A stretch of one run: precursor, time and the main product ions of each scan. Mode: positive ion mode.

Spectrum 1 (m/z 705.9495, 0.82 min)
582.012 292
602.022 993
603.032 187
622.027 163
644.009 273
649.990 118
669.999 156
688.005 193
690.004 1000
691.010 175

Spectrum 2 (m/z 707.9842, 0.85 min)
540.004 174
562.002 198
582.013 355
602.023 1000
603.026 325
622.012 176
669.998 181
690.007 869
691.009 158
705.981 223

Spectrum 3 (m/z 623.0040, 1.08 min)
331.951 113
393.969 245
413.975 137
415.971 131
455.986 193
475.993 240
477.988 415
540.005 1000
541.008 102
558.018 312

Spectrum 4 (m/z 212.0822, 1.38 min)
123.067 79
124.074 389
128.947 45
134.058 473
150.053 78
152.068 1000
153.073 100
166.944 65
184.956 44
194.079 137

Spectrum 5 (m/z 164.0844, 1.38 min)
108.042 337
109.076 132
119.031 165
121.047 1000
122.055 127
149.042 209
149.071 207
152.035 686
153.033 167
162.078 485

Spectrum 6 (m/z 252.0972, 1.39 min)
130.916 109
136.059 1000
148.932 142
158.925 126
166.940 172
176.930 150
184.955 251
194.939 318
204.939 153
212.954 79

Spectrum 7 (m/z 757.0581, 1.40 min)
136.061 1000
137.063 103
367.937 76
418.903 56
504.988 60
525.068 66
528.890 60
622.033 950
623.033 169
623.974 65

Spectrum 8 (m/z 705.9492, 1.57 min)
469.037 44
478.534 45
550.682 55
562.774 50
594.790 48
602.028 162
622.028 45
644.015 1000
645.011 120
654.126 56

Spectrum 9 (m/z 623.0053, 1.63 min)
331.950 143
393.969 257
413.975 161
415.971 141
455.985 223
475.992 214
477.988 391
540.005 1000
541.007 98
558.015 379

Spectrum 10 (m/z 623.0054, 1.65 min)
331.953 137
351.957 113
393.969 231
413.975 169
415.970 124
455.985 227
475.994 225
477.989 393
540.004 1000
558.016 329

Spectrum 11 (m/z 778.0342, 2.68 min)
153.043 59
157.048 224
159.025 296
160.040 64
373.833 49
562.257 46
602.033 46
644.017 1000
645.016 149
646.011 123

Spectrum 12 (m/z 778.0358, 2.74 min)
157.045 274
157.079 73
159.025 110
498.238 46
535.835 31
617.090 36
644.012 1000
645.006 159
722.292 37

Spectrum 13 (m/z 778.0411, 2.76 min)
157.045 187
157.085 37
159.027 207
518.948 40
527.930 49
566.787 39
622.039 73
644.014 1000
645.016 170
692.640 47

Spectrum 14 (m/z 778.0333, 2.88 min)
157.043 418
158.048 54
159.033 49
622.042 56
644.011 1000
645.018 107
646.028 45
647.265 31

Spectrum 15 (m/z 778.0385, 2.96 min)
157.044 302
158.048 31
159.023 46
644.009 1000
645.016 113
646.008 41

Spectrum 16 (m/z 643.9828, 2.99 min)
304.916 812
369.238 729
375.961 750
424.750 896
442.392 1000
491.562 739
491.789 739
495.311 948
602.025 896
612.912 698

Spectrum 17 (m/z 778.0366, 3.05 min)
157.043 410
644.010 1000
645.021 110

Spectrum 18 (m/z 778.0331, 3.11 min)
157.044 294
623.040 35
644.011 1000
645.015 130

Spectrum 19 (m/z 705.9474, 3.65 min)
223.094 56
332.970 60
420.850 63
582.017 98
602.022 73
622.035 147
644.013 1000
645.020 190
646.010 104
685.976 135

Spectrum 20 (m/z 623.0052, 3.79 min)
331.950 134
393.967 270
413.972 173
415.969 162
455.984 203
475.991 292
477.986 392
540.003 1000
541.010 127
558.015 391

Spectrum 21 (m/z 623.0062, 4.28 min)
331.952 126
393.970 226
413.976 148
415.973 132
455.988 185
475.995 206
477.990 365
540.006 1000
541.009 113
558.016 336

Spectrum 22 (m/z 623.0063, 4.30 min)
331.949 101
393.974 192
413.981 156
415.975 152
455.986 192
475.997 224
477.987 385
540.009 1000
541.011 121
558.017 351

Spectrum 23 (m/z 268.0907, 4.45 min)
119.038 66
130.977 59
136.059 1000
137.064 74
158.971 66
198.975 164
211.961 102
216.985 106
224.001 62
234.936 68

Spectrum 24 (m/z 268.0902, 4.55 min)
105.070 48
136.058 1000
137.057 151
142.982 62
148.990 118
174.897 60
176.981 60
201.005 47
236.930 58
252.928 94

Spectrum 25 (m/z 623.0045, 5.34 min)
331.952 115
393.970 203
413.978 136
415.971 141
455.986 185
475.994 222
477.989 322
540.006 1000
541.008 97
558.016 337

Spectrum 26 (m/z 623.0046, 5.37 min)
331.954 145
393.971 237
413.977 140
415.974 123
455.987 214
475.993 214
477.989 383
540.006 1000
541.008 108
558.018 306

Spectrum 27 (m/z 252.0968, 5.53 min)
132.940 98
136.059 1000
137.061 109
148.935 78
166.938 116
168.921 84
184.955 123
185.924 80
194.939 267
212.948 219

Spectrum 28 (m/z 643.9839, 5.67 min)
259.082 629
334.786 533
457.795 600
467.860 563
501.745 541
509.857 622
520.741 689
570.187 778
599.745 570
602.041 1000

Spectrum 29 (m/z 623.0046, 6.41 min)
331.952 127
393.969 226
413.976 121
415.971 133
455.985 214
475.994 226
477.988 367
540.006 1000
541.007 98
558.015 323

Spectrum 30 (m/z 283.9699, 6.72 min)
150.075 194
152.053 239
234.914 181
240.962 333
242.940 210
250.952 201
252.926 1000
258.973 351
268.959 403
269.964 112

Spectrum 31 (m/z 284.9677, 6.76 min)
152.054 267
204.941 200
234.913 224
240.962 238
250.946 258
252.927 1000
253.927 272
266.905 163
268.957 407
272.921 151

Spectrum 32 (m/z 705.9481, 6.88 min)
488.745 66
512.725 66
602.030 264
607.260 62
622.023 131
622.673 93
623.091 103
644.005 1000
645.006 154
645.050 86

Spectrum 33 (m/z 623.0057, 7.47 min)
331.954 149
393.969 260
413.975 147
415.970 147
455.986 205
475.992 229
477.988 390
540.005 1000
541.010 124
558.016 281

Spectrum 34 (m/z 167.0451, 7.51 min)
115.003 160
116.002 68
133.013 1000
134.014 212
135.005 147
139.120 67
149.042 280
151.021 987
152.023 180
153.017 147

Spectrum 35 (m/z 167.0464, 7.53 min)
118.994 77
131.927 63
133.011 667
133.072 89
134.013 48
135.009 132
140.122 55
149.041 211
151.021 1000
152.016 169

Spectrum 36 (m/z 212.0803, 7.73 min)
122.059 82
124.073 448
130.921 137
134.059 68
138.932 91
152.068 1000
166.942 200
184.954 105
190.986 122
194.079 105

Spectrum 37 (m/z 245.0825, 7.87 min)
99.041 31
110.022 51
125.069 239
127.047 222
128.050 57
153.099 62
181.095 1000
182.097 132

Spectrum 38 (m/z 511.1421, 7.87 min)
117.054 66
136.056 74
198.978 95
203.076 360
204.075 153
267.077 1000
268.076 137
269.071 138
299.006 79
307.162 68

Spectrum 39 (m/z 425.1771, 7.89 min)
240.092 70
240.964 112
254.942 66
255.131 73
280.120 69
296.118 101
324.118 79
389.175 98
407.186 1000
408.182 169

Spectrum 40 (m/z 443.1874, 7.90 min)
407.187 174
425.196 1000
426.199 214

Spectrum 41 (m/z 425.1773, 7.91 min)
240.964 365
278.102 252
296.113 218
318.936 268
346.178 216
361.185 247
362.160 353
389.172 190
407.184 1000
408.210 249

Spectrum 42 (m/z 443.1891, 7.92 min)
407.185 143
425.196 1000
426.198 172
427.199 34

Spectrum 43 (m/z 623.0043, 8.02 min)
331.952 133
351.960 115
393.969 217
413.975 129
415.971 132
455.987 224
475.995 234
477.987 348
540.005 1000
558.016 353

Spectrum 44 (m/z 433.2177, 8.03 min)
103.123 151
164.107 149
183.102 81
194.114 83
222.146 285
249.162 229
267.168 124
387.193 1000
388.188 481
389.188 362

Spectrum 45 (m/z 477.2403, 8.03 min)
191.102 153
294.168 199
312.192 103
414.190 171
415.199 80
418.189 91
432.205 1000
433.208 320
434.206 81
475.265 81

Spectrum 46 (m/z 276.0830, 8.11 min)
118.064 69
128.045 113
146.058 1000
147.064 193
170.059 153
185.075 114
195.911 86
198.051 143
215.080 193
229.085 73

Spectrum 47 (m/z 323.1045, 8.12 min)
122.069 162
123.077 1000
123.104 72
136.058 76
171.108 62
176.091 79
178.070 93
234.918 64
264.106 61
270.930 62

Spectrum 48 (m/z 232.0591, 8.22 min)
118.063 195
146.021 226
162.052 252
166.942 356
171.053 259
186.063 268
189.063 608
194.940 200
214.059 1000
215.043 460

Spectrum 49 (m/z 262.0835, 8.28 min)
98.974 126
107.047 424
136.075 151
154.068 105
158.058 94
217.073 1000
218.075 130
219.090 408
235.080 91
244.079 76

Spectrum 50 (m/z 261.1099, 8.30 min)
107.046 796
108.051 633
119.046 582
155.080 381
217.072 1000
218.079 648
219.084 312
225.883 319
235.093 299
259.148 330

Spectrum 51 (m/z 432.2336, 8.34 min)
109.034 323
118.086 179
137.070 786
182.127 1000
221.165 478
222.164 234
249.156 664
261.123 249
351.018 189
387.193 175

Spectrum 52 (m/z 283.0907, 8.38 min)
109.041 89
110.023 156
127.047 1000
128.053 114
140.947 79
154.072 62
163.939 68
203.121 67
236.908 70
242.939 69

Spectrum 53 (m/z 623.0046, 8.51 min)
331.951 134
393.968 234
413.976 150
415.968 138
455.986 180
475.992 263
477.988 404
540.006 1000
541.006 93
558.018 336

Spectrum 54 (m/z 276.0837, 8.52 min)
111.054 215
128.047 116
146.058 1000
147.063 132
148.036 301
170.059 71
181.072 55
198.052 62
215.080 38
216.062 42

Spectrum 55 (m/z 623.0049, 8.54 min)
331.954 146
393.968 241
413.976 178
415.970 161
455.986 187
475.993 288
477.989 341
540.005 1000
541.009 120
558.018 351

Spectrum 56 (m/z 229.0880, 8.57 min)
118.940 36
125.069 480
153.066 30
153.099 159
181.095 1000
182.098 128

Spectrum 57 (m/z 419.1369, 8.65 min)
172.086 136
183.147 86
211.142 517
243.086 1000
244.086 169
359.130 118
377.145 439
378.140 168
383.137 94
401.146 292

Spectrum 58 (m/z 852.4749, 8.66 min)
644.014 789
850.494 1000

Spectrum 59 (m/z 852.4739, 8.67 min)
644.013 1000
850.492 905

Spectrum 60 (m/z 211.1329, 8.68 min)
98.064 153
114.089 234
126.081 196
126.127 79
138.126 367
153.066 108
154.071 1000
166.121 120
169.048 98
183.148 206

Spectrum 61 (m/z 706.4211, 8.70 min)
704.439 1000

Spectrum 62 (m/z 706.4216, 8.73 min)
704.438 1000

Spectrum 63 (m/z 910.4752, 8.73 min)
211.141 1000
233.123 743
338.071 495
908.512 579

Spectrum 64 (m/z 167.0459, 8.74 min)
103.051 73
115.002 231
122.079 75
133.011 938
133.043 87
134.013 191
135.093 72
149.101 87
151.023 1000
153.020 77

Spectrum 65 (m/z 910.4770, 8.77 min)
175.080 686
211.148 604
233.127 1000
301.117 629
453.994 692
567.935 604
625.944 705
648.079 667
736.797 629
815.838 610

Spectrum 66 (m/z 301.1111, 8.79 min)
147.055 305
157.073 680
158.059 1000
159.093 314
165.130 320
175.086 599
185.072 386
212.145 301
256.138 362
258.974 377

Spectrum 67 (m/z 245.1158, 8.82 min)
98.060 101
103.052 140
120.079 641
125.067 132
153.061 126
154.072 1000
155.076 113
172.109 249
199.051 256
217.135 145

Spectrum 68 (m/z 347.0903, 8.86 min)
139.082 1000
176.016 78
185.021 84
196.093 525
217.041 311
229.091 83
267.129 202
273.029 90
329.091 201
332.083 79

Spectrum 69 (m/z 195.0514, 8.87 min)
106.996 1000
107.997 112
118.029 288
125.074 151
130.026 110
130.962 109
132.957 110
154.070 148
181.127 218
182.050 109

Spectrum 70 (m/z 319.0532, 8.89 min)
112.070 90
132.041 95
150.047 101
170.019 1000
171.026 573
211.147 89
219.044 86
236.125 85
272.149 145
273.154 103

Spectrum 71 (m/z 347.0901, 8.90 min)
122.053 360
139.081 820
154.084 336
196.092 1000
210.010 402
217.047 387
224.991 343
232.156 345
300.124 580
331.094 393

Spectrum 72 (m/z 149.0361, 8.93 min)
102.023 93
104.051 182
105.027 103
115.002 509
120.041 223
130.033 146
133.010 1000
134.013 316
135.008 136
138.994 93

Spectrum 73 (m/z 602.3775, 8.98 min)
128.975 832
245.125 942
256.054 727
301.128 779
302.061 760
322.070 695
359.183 734
429.148 1000
440.172 747
442.073 734

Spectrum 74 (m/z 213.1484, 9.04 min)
98.058 245
100.076 157
113.031 228
127.084 112
140.140 1000
141.150 171
154.073 259
168.136 185
185.160 257
211.141 116

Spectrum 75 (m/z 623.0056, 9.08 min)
331.952 132
351.959 109
393.969 203
413.977 165
415.971 133
455.985 161
475.994 208
477.988 472
540.004 1000
558.016 333

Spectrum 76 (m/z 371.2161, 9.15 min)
132.042 333
201.102 249
208.202 224
222.182 293
224.199 1000
225.099 321
225.203 241
243.112 413
342.203 234
369.217 291

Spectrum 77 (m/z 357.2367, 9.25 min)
97.086 110
110.095 212
166.158 55
208.205 227
209.206 87
210.219 1000
211.223 103
324.229 40
339.241 250
340.243 68

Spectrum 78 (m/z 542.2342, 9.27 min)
307.148 201
320.158 173
334.172 220
378.186 291
378.215 178
389.215 795
405.209 485
406.216 1000
407.222 272
423.220 559

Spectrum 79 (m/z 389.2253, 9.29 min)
124.076 129
132.042 125
160.036 366
201.098 148
222.184 700
223.188 222
224.198 1000
225.201 146
240.195 143
371.224 134

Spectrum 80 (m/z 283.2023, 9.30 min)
130.062 420
136.097 583
149.104 1000
164.094 354
208.107 206
224.195 591
225.138 902
240.160 259
248.193 318
266.126 181

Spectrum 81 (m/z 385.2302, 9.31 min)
112.072 166
132.041 341
202.084 128
225.102 137
236.201 451
237.207 152
238.215 1000
239.218 172
243.113 118
368.218 160

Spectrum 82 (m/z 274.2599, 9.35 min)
102.091 245
106.085 120
120.046 41
147.116 65
212.234 46
213.106 49
230.243 127
231.252 66
256.261 1000
257.265 169

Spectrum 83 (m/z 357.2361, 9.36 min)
136.109 33
206.187 81
208.204 344
209.207 45
339.241 1000
340.244 240

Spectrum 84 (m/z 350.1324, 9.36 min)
114.043 615
130.063 681
146.059 1000
157.074 517
158.057 736
175.087 668
189.100 748
217.098 479
304.142 553
332.139 519

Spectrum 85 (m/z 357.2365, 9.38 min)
206.189 96
208.203 412
209.206 80
222.113 33
339.242 1000
340.242 225

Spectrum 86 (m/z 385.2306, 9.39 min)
112.074 109
124.075 53
132.043 315
220.205 80
225.102 92
236.199 369
237.200 54
238.214 1000
239.218 122
243.111 65

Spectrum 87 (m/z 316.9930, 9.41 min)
195.005 120
222.996 130
225.017 60
226.024 61
237.013 398
238.020 180
271.001 413
273.000 59
314.246 608
315.250 1000

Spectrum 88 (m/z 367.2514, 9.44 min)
110.095 34
194.189 126
220.167 55
222.220 1000
223.222 79
227.116 53
238.106 43
239.116 42
351.241 192

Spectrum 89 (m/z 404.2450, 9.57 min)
136.059 1000
137.062 63
164.091 88
197.185 36
201.098 42
236.198 121
238.216 127
239.221 41
278.154 48
386.249 46

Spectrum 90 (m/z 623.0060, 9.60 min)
331.951 152
393.968 245
413.978 151
415.972 171
455.985 254
475.993 259
477.986 445
540.005 1000
541.007 164
558.017 342

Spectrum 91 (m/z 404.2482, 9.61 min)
112.071 60
136.060 1000
137.064 97
236.200 91
238.214 326
239.215 73
254.207 58
278.153 135
367.233 66
385.249 79

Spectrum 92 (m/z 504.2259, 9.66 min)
158.058 798
159.062 252
186.086 350
199.087 287
208.165 272
242.153 1000
245.091 422
339.204 352
444.351 303
445.352 243

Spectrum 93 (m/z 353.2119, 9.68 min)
117.090 531
120.044 759
149.080 601
176.066 834
177.080 527
186.097 996
194.078 925
208.201 958
305.169 560
351.219 1000

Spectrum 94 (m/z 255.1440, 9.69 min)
95.053 67
107.085 125
139.142 69
173.092 69
194.983 122
207.028 141
210.002 1000
225.043 209
237.999 110
238.991 72

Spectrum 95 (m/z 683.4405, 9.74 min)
351.214 123
353.228 1000
354.231 198

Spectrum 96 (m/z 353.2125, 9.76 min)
149.054 88
149.088 82
151.078 127
194.079 109
195.076 143
203.989 82
211.026 85
229.087 88
251.155 97
351.215 1000

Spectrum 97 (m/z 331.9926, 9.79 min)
195.987 161
210.001 218
228.966 197
239.005 174
242.981 202
243.990 991
258.008 183
270.976 180
286.000 1000
287.004 157

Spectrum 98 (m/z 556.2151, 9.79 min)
124.033 191
159.030 140
209.088 280
261.119 214
266.108 1000
267.112 115
280.125 614
296.181 157
419.189 322
437.197 324

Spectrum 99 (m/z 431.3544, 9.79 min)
125.106 1000
207.184 551
208.189 137
224.208 207
225.193 351
226.199 139
250.188 133
306.287 563
387.182 172
429.382 294

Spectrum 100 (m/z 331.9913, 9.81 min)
196.994 162
210.002 198
225.029 170
228.967 259
239.004 236
242.981 235
243.990 1000
258.006 178
286.001 953
287.004 165

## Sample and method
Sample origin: Pseudoalteromonas sp.
Acquired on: maXis
Sample: treatment: monoculture (no partner); extract: ethyl acetate; medium: M1 agar; strain: CO133X
Study: Pseudoalteromonas sp. genome mining.
Keywords: Pseudoalteromonas PKS NRPS
